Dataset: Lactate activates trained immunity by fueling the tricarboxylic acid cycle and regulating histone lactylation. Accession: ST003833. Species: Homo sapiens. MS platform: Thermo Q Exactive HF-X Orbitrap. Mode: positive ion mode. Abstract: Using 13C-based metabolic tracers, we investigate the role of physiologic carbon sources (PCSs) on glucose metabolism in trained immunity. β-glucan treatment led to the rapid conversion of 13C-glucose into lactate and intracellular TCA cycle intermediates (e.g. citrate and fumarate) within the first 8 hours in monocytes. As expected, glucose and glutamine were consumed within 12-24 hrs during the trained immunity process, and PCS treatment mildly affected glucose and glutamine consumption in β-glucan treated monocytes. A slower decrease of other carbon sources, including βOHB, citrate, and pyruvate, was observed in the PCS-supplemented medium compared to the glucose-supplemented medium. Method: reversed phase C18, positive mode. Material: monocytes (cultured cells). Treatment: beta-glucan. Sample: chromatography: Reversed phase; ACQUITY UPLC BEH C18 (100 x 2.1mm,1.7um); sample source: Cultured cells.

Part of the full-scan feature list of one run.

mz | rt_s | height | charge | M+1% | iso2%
272.2581 | 442 | 4.5e4 | - | - | -
280.1877 | 442 | 3.7e4 | - | - | -
247.1691 | 442 | 2.5e4 | - | - | -
314.2686 | 442 | 2.2e4 | - | - | -
268.0974 | 442 | 1.6e4 | - | - | -
193.1224 | 443 | 1.3e5 | - | - | -
373.2003 | 443 | 5.6e4 | - | - | -
209.1535 | 443 | 5.5e4 | - | - | -
349.1983 | 443 | 4.5e4 | - | - | -
309.2058 | 443 | 4.1e4 | - | - | -
299.1386 | 443 | 2.6e4 | - | - | -
341.1718 | 443 | 2.0e4 | - | - | -
319.6563 | 443 | 1.7e4 | - | - | -
385.1668 | 445 | 1.0e5 | 1 | 20 | -
330.2634 | 445 | 7.5e4 | - | - | -
240.1956 | 445 | 7.5e4 | - | - | -
185.1172 | 445 | 7.3e4 | - | - | -
214.1519 | 445 | 3.0e4 | - | - | -
203.1278 | 447 | 2.2e5 | - | - | -
239.1251 | 447 | 1.5e5 | - | - | -
231.1589 | 447 | 6.7e4 | - | - | -
245.1745 | 447 | 6.6e4 | - | - | -
239.1642 | 447 | 4.6e4 | - | - | -
169.1587 | 447 | 3.1e4 | - | - | -
259.1901 | 447 | 2.8e4 | - | - | -
346.2584 | 447 | 1.9e4 | - | - | -
194.1203 | 447 | 1.7e4 | - | - | -
155.1067 | 449 | 1.7e5 | - | - | -
313.2369 | 449 | 1.5e5 | 1 | 21 | -
173.1173 | 449 | 1.1e5 | - | - | -
331.2261 | 449 | 1.1e5 | - | - | -
207.1379 | 449 | 5.5e4 | - | - | -
366.1482 | 449 | 4.0e4 | - | - | -
291.1561 | 449 | 4.0e4 | - | - | -
369.2032 | 449 | 3.9e4 | - | - | -
259.1690 | 449 | 3.3e4 | - | - | -
386.2532 | 449 | 3.2e4 | - | - | -
305.1570 | 449 | 2.6e4 | - | - | -
353.2175 | 449 | 2.1e4 | - | - | -
327.6389 | 449 | 1.6e4 | - | - | -
277.2158 | 451 | 2.9e5 | 1 | 20 | -
213.1485 | 451 | 2.3e5 | - | - | -
177.1274 | 451 | 1.6e5 | 1 | 13 | -
376.3052 | 451 | 8.9e4 | 1 | 21 | -
387.1671 | 451 | 8.7e4 | - | - | -
197.1536 | 451 | 6.3e4 | - | - | -
369.1943 | 451 | 6.3e4 | - | - | -
389.1626 | 451 | 3.1e4 | - | - | -
384.1697 | 451 | 2.5e4 | - | - | -
194.1065 | 451 | 2.5e4 | - | - | -
353.2192 | 451 | 2.4e4 | - | - | -
173.0961 | 451 | 2.1e4 | - | - | -
267.1593 | 451 | 2.0e4 | - | - | -
284.0702 | 451 | 1.8e4 | - | - | -
263.0559 | 453 | 3.3e5 | 1 | 6 | 11
224.0632 | 453 | 2.5e5 | 1 | 6 | 7
211.1328 | 453 | 9.4e4 | - | - | -
264.0554 | 453 | 4.7e4 | - | - | -
252.1593 | 453 | 3.2e4 | - | - | -
225.0428 | 453 | 3.1e4 | - | - | -
343.1874 | 453 | 2.8e4 | - | - | -
398.2012 | 453 | 1.9e4 | - | - | -
309.2421 | 453 | 1.7e4 | - | - | -
319.2263 | 455 | 2.7e5 | - | - | -
337.2368 | 455 | 2.6e5 | 1 | 21 | -
237.0791 | 455 | 2.5e5 | 1 | 8 | -
210.1852 | 455 | 1.6e5 | - | - | -
311.2213 | 455 | 1.1e5 | 1 | 18 | -
241.1798 | 455 | 6.1e4 | - | - | -
277.0715 | 455 | 4.7e4 | - | - | -
185.0422 | 455 | 4.2e4 | - | - | -
238.0787 | 455 | 4.2e4 | - | - | -
265.2159 | 455 | 4.2e4 | - | - | -
302.2191 | 455 | 3.6e4 | - | - | -
228.1593 | 455 | 3.4e4 | - | - | -
159.9691 | 455 | 3.1e4 | - | - | -
187.0579 | 455 | 2.3e4 | - | - | -
253.1799 | 455 | 2.2e4 | - | - | -
163.9650 | 455 | 2.1e4 | - | - | -
381.2031 | 455 | 1.9e4 | - | - | -
200.9724 | 455 | 1.9e4 | - | - | -
203.1068 | 455 | 1.9e4 | - | - | -
177.0911 | 455 | 1.8e4 | - | - | -
214.9880 | 455 | 1.7e4 | - | - | -
301.1405 | 455 | 1.7e4 | - | - | -
345.1959 | 455 | 1.6e4 | - | - | -
211.1305 | 456 | 2.6e5 | - | - | -
171.1380 | 456 | 1.8e5 | - | - | -
205.0859 | 456 | 1.5e5 | - | - | -
185.1536 | 456 | 6.9e4 | - | - | -
321.0483 | 456 | 5.3e4 | - | - | -
267.1954 | 456 | 3.0e4 | - | - | -
237.1457 | 456 | 2.5e4 | - | - | -
255.1592 | 456 | 2.1e4 | - | - | -
255.1953 | 456 | 2.1e4 | - | - | -
231.1743 | 456 | 1.9e4 | - | - | -
308.9360 | 456 | 1.7e4 | - | - | -
217.0683 | 456 | 1.6e4 | - | - | -
399.2135 | 458 | 1.8e5 | - | - | -
233.1534 | 458 | 1.4e5 | - | - | -
174.1312 | 458 | 4.4e4 | - | - | -
251.1639 | 458 | 3.8e4 | - | - | -
219.1127 | 458 | 3.3e4 | - | - | -
286.2371 | 458 | 1.7e4 | - | - | -
249.1456 | 460 | 1.4e5 | - | - | -
308.2066 | 460 | 9.1e4 | - | - | -
214.1800 | 460 | 5.4e4 | - | - | -
208.1333 | 460 | 4.6e4 | - | - | -
287.1641 | 460 | 4.4e4 | - | - | -
213.1483 | 462 | 1.4e5 | - | - | -
201.1485 | 462 | 4.9e4 | - | - | -
151.9497 | 462 | 3.3e4 | - | - | -
194.9797 | 462 | 2.7e4 | - | - | -
276.1975 | 463 | 2.6e5 | - | - | -
198.2209 | 463 | 1.9e5 | - | - | -
212.2370 | 463 | 1.0e5 | - | - | -
275.5297 | 463 | 1.0e5 | - | - | -
376.1994 | 463 | 1.0e5 | - | - | -
277.1792 | 463 | 9.5e4 | - | - | -
216.1954 | 463 | 4.4e4 | - | - | -
160.9644 | 463 | 4.3e4 | - | - | -
239.1276 | 463 | 3.7e4 | - | - | -
180.1020 | 463 | 2.6e4 | - | - | -
295.1900 | 465 | 5.6e4 | - | - | -
178.1121 | 465 | 4.8e4 | - | - | -
227.1277 | 465 | 3.8e4 | - | - | -
153.9485 | 465 | 2.8e4 | - | - | -
172.0280 | 465 | 2.7e4 | - | - | -
283.1692 | 465 | 2.0e4 | - | - | -
341.3044 | 465 | 1.9e4 | - | - | -
239.2368 | 465 | 1.7e4 | - | - | -
183.0652 | 465 | 1.6e4 | - | - | -
253.1406 | 466 | 2.9e5 | - | - | -
191.1429 | 466 | 2.7e5 | - | - | -
171.1015 | 466 | 1.7e5 | - | - | -
237.0789 | 466 | 9.5e4 | - | - | -
277.1537 | 466 | 2.9e4 | - | - | -
255.1559 | 466 | 2.1e4 | - | - | -
201.1849 | 468 | 2.5e4 | - | - | -
225.1479 | 468 | 2.0e4 | - | - | -
392.2424 | 468 | 1.8e4 | - | - | -
152.0818 | 468 | 1.8e4 | - | - | -
175.0533 | 468 | 1.7e4 | - | - | -
258.2788 | 470 | 2.7e5 | - | - | -
372.2737 | 470 | 2.4e5 | - | - | -
280.1877 | 470 | 2.2e5 | - | - | -
259.1900 | 470 | 1.4e5 | - | - | -
245.1745 | 470 | 1.2e5 | - | - | -
254.2111 | 470 | 9.8e4 | - | - | -
279.1950 | 470 | 7.5e4 | - | - | -
165.1274 | 470 | 6.6e4 | - | - | -
237.1483 | 470 | 5.2e4 | - | - | -
309.2052 | 470 | 4.3e4 | - | - | -
269.1748 | 470 | 3.3e4 | - | - | -
250.1771 | 470 | 3.1e4 | - | - | -
393.2241 | 470 | 3.0e4 | - | - | -
301.1794 | 470 | 2.8e4 | - | - | -
235.1324 | 470 | 2.5e4 | - | - | -
181.0858 | 470 | 2.5e4 | - | - | -
203.0527 | 470 | 2.4e4 | - | - | -
207.1016 | 470 | 2.1e4 | - | - | -
168.9842 | 470 | 1.7e4 | - | - | -
300.2891 | 471 | 9.9e4 | - | - | -
201.1637 | 471 | 5.2e4 | - | - | -
259.6615 | 471 | 3.7e4 | - | - | -
293.1718 | 471 | 3.5e4 | - | - | -
307.1873 | 471 | 3.5e4 | - | - | -
197.1172 | 471 | 3.4e4 | - | - | -
187.0577 | 471 | 2.4e4 | - | - | -
386.2532 | 471 | 2.1e4 | - | - | -
314.2684 | 471 | 2.0e4 | - | - | -
261.1092 | 471 | 1.9e4 | - | - | -
237.1707 | 471 | 1.9e4 | - | - | -
295.2625 | 471 | 1.7e4 | - | - | -
200.1281 | 471 | 1.7e4 | - | - | -
222.1488 | 471 | 1.6e4 | - | - | -
292.1021 | 471 | 1.6e4 | - | - | -
304.9409 | 471 | 1.6e4 | - | - | -
373.1276 | 473 | 2.9e5 | - | - | -
366.2633 | 473 | 2.2e5 | - | - | -
217.1433 | 473 | 1.5e5 | - | - | -
253.1796 | 473 | 1.3e5 | - | - | -
221.1171 | 473 | 1.2e5 | - | - | -
277.1795 | 473 | 9.0e4 | - | - | -
245.1533 | 473 | 6.4e4 | - | - | -
229.1909 | 473 | 6.2e4 | - | - | -
373.1984 | 473 | 5.0e4 | - | - | -
199.1329 | 473 | 4.1e4 | - | - | -
227.1430 | 473 | 1.7e4 | - | - | -
396.2738 | 475 | 2.6e5 | 1 | 19 | -
389.2680 | 475 | 1.7e5 | - | - | -
321.2419 | 475 | 7.9e4 | 1 | 21 | -
263.1640 | 475 | 6.8e4 | - | - | -
271.1902 | 475 | 5.2e4 | - | - | -
283.1875 | 475 | 5.1e4 | - | - | -
229.1796 | 475 | 4.8e4 | - | - | -
349.1978 | 475 | 3.9e4 | - | - | -
251.1611 | 475 | 3.7e4 | - | - | -
210.1851 | 475 | 3.3e4 | - | - | -
200.1726 | 475 | 3.1e4 | - | - | -
